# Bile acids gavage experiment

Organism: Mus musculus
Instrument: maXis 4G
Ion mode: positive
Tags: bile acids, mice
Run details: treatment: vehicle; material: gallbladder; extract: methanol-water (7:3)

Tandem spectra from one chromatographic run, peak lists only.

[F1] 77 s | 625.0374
393.9656 46
476.0002 34
477.9883 61
540.0062 115
541.0073 31
558.0050 41
622.0286 999
623.0299 301

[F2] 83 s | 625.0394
393.9669 34
455.9877 30
477.9880 45
540.0052 140
558.0174 49
622.0284 999
623.0323 259

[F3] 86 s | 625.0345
393.9703 35
475.9956 47
477.9905 57
540.0044 127
541.0123 31
622.0263 999
623.0330 269

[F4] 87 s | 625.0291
331.9533 32
393.9667 41
475.9926 42
477.9845 55
540.0015 124
558.0182 40
622.0265 999
623.0334 266

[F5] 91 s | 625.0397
415.9676 39
455.9798 31
475.9920 40
477.9850 76
540.0065 131
541.0059 32
558.0165 33
622.0276 999
623.0295 349

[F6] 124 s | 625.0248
393.9698 36
477.9862 57
540.0038 120
558.0196 60
622.0284 999
623.0280 302

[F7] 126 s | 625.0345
415.9691 41
455.9861 43
475.9877 33
477.9876 74
540.0052 155
541.0126 32
558.0112 61
622.0273 999
623.0337 267

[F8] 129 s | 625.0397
393.9672 45
477.9868 58
540.0038 171
541.0027 44
558.0135 63
622.0291 999
623.0301 292

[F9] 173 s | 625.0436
393.9694 36
455.9922 51
475.9911 37
477.9880 88
540.0018 143
541.0059 41
558.0136 41
622.0253 999
623.0264 302

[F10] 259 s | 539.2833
148.0038 999
149.0009 63
150.0037 39
395.2466 58
413.2675 38
484.2474 107
502.2570 156
503.2557 49
504.2607 35

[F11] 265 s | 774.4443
86.0997 32
126.0236 52
407.1022 32
460.2552 53
462.2626 255
463.2670 62
480.2718 999
481.2836 442
482.2589 46
482.2829 47
496.2739 170
497.2255 42
497.2744 40
498.2822 285
499.2967 90
514.2837 122
515.2806 65
516.2968 73

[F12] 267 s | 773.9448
126.0212 58
355.2627 60
460.2545 49
462.2619 181
463.2722 50
478.2614 125
479.2680 49
480.2768 999
481.2807 311
482.2790 93
496.2672 242
497.2732 132
498.2868 138
499.2889 89
500.2871 66
514.2816 155
515.2845 52
516.3018 170

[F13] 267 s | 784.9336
460.2762 72
462.2612 395
480.2764 999
481.2825 487
482.2957 125
496.2721 281
497.2770 70
498.2815 390
499.2727 77
514.2773 336
515.2801 146
516.2905 164
520.2694 72
531.2963 107
536.2645 351
537.2694 235
538.2717 318
539.2887 218

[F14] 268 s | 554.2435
148.0042 408
199.1449 87
337.2497 115
411.2510 181
413.2527 58
500.2219 69
502.2544 112
518.2418 100
519.2433 62
520.2465 111
520.2727 125
522.2161 90
534.2130 71
536.1841 69
536.2498 357
537.2496 133
552.2251 708
554.2413 999

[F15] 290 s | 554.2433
107.0851 40
148.0035 522
184.0670 73
319.2440 54
337.2533 54
359.2313 89
395.2588 133
396.2609 42
413.2638 148
462.2647 88
484.2491 260
500.2119 71
502.2553 73
520.2679 144
536.2384 224
537.2250 55
538.2722 52
554.2440 999

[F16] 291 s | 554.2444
148.0040 436
184.0747 141
337.2510 56
359.2278 55
395.2509 121
413.2682 199
462.2608 61
463.2742 56
484.2503 322
485.2460 102
502.2580 119
503.2541 66
520.2675 110
521.2648 84
536.2291 159
537.2444 68
538.2793 219
554.2423 999

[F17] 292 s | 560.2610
111.0816 48
135.1240 62
148.0047 67
149.0214 42
196.0846 55
226.1613 42
253.2107 45
268.1296 42
337.2506 94
506.2379 52
540.2564 53
540.3167 56
558.2441 122
560.2557 999

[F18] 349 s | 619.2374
148.0065 167
267.9435 85
289.9464 88
291.9375 88
351.9661 86
393.9713 299
395.2484 103
413.9709 192
415.9706 150
455.9834 134
475.9982 105
477.9908 323
478.9886 95
484.2386 167
520.2761 165
540.0051 999
558.0175 123
617.1851 113

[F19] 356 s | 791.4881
129.1029 48
229.1507 52
245.1372 46
247.1451 35
313.1416 39
357.1216 39
379.2543 40
385.1835 36
407.2405 999
408.2471 288
409.2578 203
539.8365 39
737.3036 36

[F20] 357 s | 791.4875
110.0748 39
153.1231 40
184.0737 49
214.1543 40
236.0354 39
406.9243 46
407.1817 47
407.2380 999
408.2418 254
409.2549 169
454.2003 50

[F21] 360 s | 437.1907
79.0528 52
131.0758 53
158.9568 59
184.0731 92
198.0102 59
230.9944 67
303.1202 160
437.1920 999

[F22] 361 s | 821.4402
130.0578 54
135.0047 58
173.1185 47
184.0718 217
315.2041 51
332.1354 46
357.1854 57
407.2412 242
408.2341 62
409.2509 76
437.0917 44
437.1443 112
437.1917 999
438.1956 295
455.2100 45
682.1326 51

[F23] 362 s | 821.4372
184.0725 74
407.2387 160
409.2491 44
411.2722 55
437.1920 999
438.1248 36
438.1996 272
439.1996 34

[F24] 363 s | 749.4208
119.0484 33
119.0865 104
147.0622 32
227.1315 30
325.1450 34
335.2217 37
370.8790 31
393.2555 47
435.2715 32
437.1913 999
438.1965 361
439.1988 125
500.1731 32

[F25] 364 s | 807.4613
393.2583 110
437.1922 999
438.1960 263
439.1977 59

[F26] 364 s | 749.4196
172.0057 51
335.2189 51
365.2296 73
381.1965 41
384.1617 43
393.2656 104
407.2444 49
437.1907 999
438.1933 312
541.7648 40
657.2083 66

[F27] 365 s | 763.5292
89.0614 45
184.0763 52
187.0170 49
209.0854 45
226.9494 46
293.2191 47
345.1922 51
351.2014 67
357.1586 50
379.2428 141
381.1380 80
391.2451 77
393.2591 999
394.2622 313
407.2434 110
427.2163 45
437.1849 150
716.8945 48

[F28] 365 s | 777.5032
184.0724 119
393.2585 410
394.2636 76
407.2390 999
408.2377 196
437.1892 51

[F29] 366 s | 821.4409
184.0705 74
335.2215 30
407.2414 178
408.2461 66
437.1917 999
438.1931 292

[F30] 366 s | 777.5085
116.9974 35
125.0898 33
169.1112 34
184.0713 245
288.9187 32
357.1978 36
366.1672 48
391.2238 30
393.2592 499
394.2656 112
407.2376 999
408.2396 255
437.1956 115
491.1035 34

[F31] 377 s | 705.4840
96.0866 63
159.1162 49
179.0164 37
181.9823 34
277.1509 38
335.2154 185
336.2276 45
389.2231 78
393.2559 999
394.2650 143
395.2575 68
397.2660 33
643.9871 76

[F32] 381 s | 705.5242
119.0838 42
135.0045 34
243.2041 31
261.2193 37
267.2199 35
335.2158 116
336.2131 30
337.1046 108
341.2727 48
393.2580 999
394.2612 138
521.4247 50
613.4925 47
614.4969 40
705.5281 146

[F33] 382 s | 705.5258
143.0884 33
149.1332 33
187.1469 46
335.2177 60
337.0988 50
393.2592 999
394.1904 38
394.2647 205
395.2682 90
409.3401 33
613.4716 61
614.4846 56
705.5327 140

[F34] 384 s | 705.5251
89.0589 57
131.0777 57
135.1219 75
152.1137 74
184.0724 110
189.1636 108
202.1225 63
245.1393 68
249.1422 72
250.9970 53
298.0307 63
311.2323 54
335.1866 91
354.2790 53
393.2581 999
394.2638 299
407.2352 66
705.5151 164

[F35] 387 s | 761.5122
86.0985 32
110.0737 31
184.0699 70
325.0769 33
391.2467 999
392.1957 51
392.2480 214
393.2581 393
394.2646 89
525.2654 30

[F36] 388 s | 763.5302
391.2425 999
392.2453 276
393.2582 886
394.2622 183
395.2632 64

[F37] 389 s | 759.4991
391.2441 999
392.2473 110
393.2577 145

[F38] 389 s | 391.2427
81.0708 51
82.0740 58
91.0554 52
94.0711 44
107.0853 119
109.1045 48
130.9985 56
131.0849 62
147.1170 52
149.1352 50
161.1357 41
169.0563 42
169.1182 41
222.0228 42
312.0128 58
337.2024 75
337.2734 54
391.2450 999

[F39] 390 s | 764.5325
391.2440 999
392.2470 371
393.2586 187
394.2562 30
395.2740 114
396.2780 32

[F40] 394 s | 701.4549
161.1326 52
245.1277 36
245.2286 38
270.9805 34
277.2155 71
279.1736 44
307.2157 36
317.2111 40
347.1743 36
355.1909 45
356.2267 40
391.2437 999
392.2463 143
393.2514 107

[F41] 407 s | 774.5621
184.0733 999
185.0760 163
211.0447 33
216.0894 38
336.1430 34
341.2098 59
393.2595 102
756.5578 81

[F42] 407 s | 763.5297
391.2450 348
392.2457 80
393.2589 999
394.2616 222
395.2717 39

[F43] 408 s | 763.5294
391.2436 258
392.2468 74
393.2589 999
394.2626 254

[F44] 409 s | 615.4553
301.2111 323
302.2172 63
319.2213 999
320.2225 141
321.2275 56
462.2653 103

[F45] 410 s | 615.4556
301.2141 151
319.2218 999
320.2240 204
462.2635 50

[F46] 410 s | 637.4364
184.0722 175
206.0442 82
217.1026 84
229.1416 80
278.9842 67
323.1924 206
341.2054 999
342.2054 320
343.2151 79
347.0805 65
393.2555 92
394.2608 77
485.2436 117
502.2531 78
503.2654 68
520.2726 85
536.2277 64
542.2525 96

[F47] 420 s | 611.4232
85.0322 60
121.0626 55
143.0854 54
173.0118 59
184.0778 59
213.1426 54
315.1922 81
317.0618 80
317.2075 999
318.2141 112
319.2120 57
319.2504 63
337.2446 185
339.2048 73
341.2094 69
462.2685 308
463.2658 150
480.2701 73

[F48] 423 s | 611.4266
184.0707 83
317.2057 999
318.2158 206
319.2065 48
320.2297 39
339.1883 74
462.2646 157

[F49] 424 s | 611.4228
315.1999 38
317.2057 999
318.2111 195
339.1911 31
462.2623 101
463.2666 36

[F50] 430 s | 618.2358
148.0046 600
184.0720 583
290.9235 298
317.2054 697
318.2060 347
321.2359 999
322.2353 392
343.2192 333
395.2574 323
415.9576 368
416.9580 330
475.9886 350
477.9907 753
484.2487 565
521.2800 416
539.9594 333
540.0077 871
558.0112 555

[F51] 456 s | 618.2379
125.0637 325
148.0041 961
184.0754 329
184.8941 337
210.0623 358
235.1696 296
334.9321 308
337.2613 316
455.9683 383
455.9951 479
466.2577 304
475.9925 612
477.9842 758
484.2507 412
502.2734 362
520.2811 437
520.3245 362
540.0007 999

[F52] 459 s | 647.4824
109.0991 104
125.0974 79
155.1093 73
184.0699 96
184.8825 74
189.1071 99
277.2170 91
319.2201 999
320.2264 267
321.1649 59
321.2357 634
322.2428 93
323.2589 52
336.2095 56
351.2543 234
352.2538 113
461.3182 93
645.4294 83

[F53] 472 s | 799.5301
90.9778 42
184.0725 457
185.0761 61
283.0263 37
377.2645 999
378.2687 158
379.2724 69
411.2076 47

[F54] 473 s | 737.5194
245.2250 397
263.2346 885
264.2371 176
313.0933 135
337.2720 292
339.1858 69
355.2771 79
377.2631 581
378.2671 999
379.2714 813
380.2740 314
383.2441 210
383.7524 80
409.1881 69
411.2022 791
412.2012 179
413.1962 265
414.2029 89

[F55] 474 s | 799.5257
184.0711 296
377.2637 999
378.2700 370
404.1979 35
411.2018 57

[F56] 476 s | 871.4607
90.9809 33
184.0743 141
377.2637 999
378.2715 285
379.2773 81
430.2050 33
457.1661 30
518.2913 41

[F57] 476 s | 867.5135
149.1317 39
153.1330 30
181.0846 47
184.0697 176
187.0975 61
190.9998 31
377.2628 999
378.2679 182

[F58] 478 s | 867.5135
94.0742 97
142.9370 102
158.9613 77
162.9032 51
184.0732 416
195.0983 50
274.0635 50
281.1249 52
377.2652 999
378.2592 190
509.3380 50

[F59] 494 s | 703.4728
184.0722 999
185.0790 79
335.2172 67
373.2116 85
391.2484 40
409.2508 34
701.4648 62
703.4689 290

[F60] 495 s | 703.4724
184.0725 999
185.0762 48
335.2152 33
701.4692 60
703.4721 292

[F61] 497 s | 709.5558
353.2638 999
354.2682 216
379.2793 799
380.2863 146
381.2826 38

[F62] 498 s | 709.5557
353.2641 999
354.2682 210
379.2801 687
380.2795 236
381.2834 31

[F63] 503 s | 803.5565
89.0627 44
90.9779 93
99.0791 47
122.0316 45
153.0568 55
179.0715 45
182.0888 45
184.0731 999
191.0986 44
199.0914 53
379.2779 973
380.2880 277
401.2677 47
410.2211 54
413.2106 61
601.4495 47
695.4188 46
782.5566 49

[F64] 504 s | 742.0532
247.2411 101
265.2545 313
266.2534 128
283.2547 94
339.2892 206
340.2853 81
357.2919 253
379.2805 479
380.2823 999
381.2866 869
382.2891 432
383.2935 99
385.2622 145
385.7573 142
410.2201 133
413.2179 521
414.2163 178
415.2147 232

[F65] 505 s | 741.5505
265.2520 197
339.2826 59
357.2965 77
379.2808 634
380.2829 999
381.2872 758
382.2864 263
385.2556 74
410.2132 32
413.2165 251
414.2242 60
415.2106 88
417.2194 40
738.5342 40

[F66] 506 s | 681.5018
177.1119 43
183.0652 32
184.0728 160
193.0785 45
209.1337 36
223.0662 36
225.9744 44
249.2208 33
259.1277 32
315.1897 32
317.2587 31
325.1628 34
325.2106 999
326.2175 153
327.1714 43
327.2170 52
379.2803 127
443.3341 31

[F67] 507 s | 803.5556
90.9814 59
103.0777 39
129.0920 41
164.1130 41
184.0707 608
185.0759 48
208.1297 52
226.9488 39
245.9284 44
259.0486 59
259.1965 39
265.1857 43
305.2419 43
379.2789 999
379.3543 50
380.2783 201
380.3123 58
447.2614 47

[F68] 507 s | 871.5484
131.1111 55
133.0902 82
147.0997 46
158.9650 225
162.0858 51
162.9080 148
184.0716 253
185.0539 55
185.0781 47
230.1404 58
247.0531 59
267.2688 53
339.2834 71
365.1407 63
367.1670 52
379.2828 999
380.2845 341
381.2487 59

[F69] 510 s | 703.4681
184.0731 999
185.0738 52
391.2402 38
701.4609 221
703.4738 73

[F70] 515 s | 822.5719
118.0963 47
133.0883 106
146.9985 47
184.0711 999
185.0761 203
205.0923 45
226.9551 56
235.1429 43
237.1037 43
302.1774 46
305.9857 49
437.1865 40
482.8818 43
621.5184 41
764.4944 53
815.4890 42
819.5967 54
820.5052 43

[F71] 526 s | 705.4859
86.0981 52
129.0919 48
147.0993 70
155.0967 51
184.0728 999
191.0616 88
191.1266 125
195.9958 51
219.1711 63
225.1149 61
226.9549 56
249.1078 51
368.2025 52
423.2314 83
637.4539 68
702.4573 66
703.4728 210
705.4893 442

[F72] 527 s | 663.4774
123.0411 14
227.1253 22
295.1462 14
301.2085 25
351.2264 19
353.2182 23
373.2083 19
385.1757 16
391.3031 14
392.2466 17
409.2551 438
410.2563 97
411.2613 17
516.2543 15
542.2639 19
660.4853 22
661.4545 36
663.4799 999

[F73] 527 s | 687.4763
123.0800 24
184.0737 165
185.0763 24
217.1168 32
227.1259 28
317.2118 24
335.2166 133
337.2662 30
389.2321 23
391.2431 100
407.2414 59
409.2492 20
417.2438 24
684.4267 21
684.4633 22
685.3732 32
685.4650 410
687.4785 999

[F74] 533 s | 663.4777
391.2456 48
409.2541 999
410.2586 243
411.2606 39
661.4666 76
663.4820 672
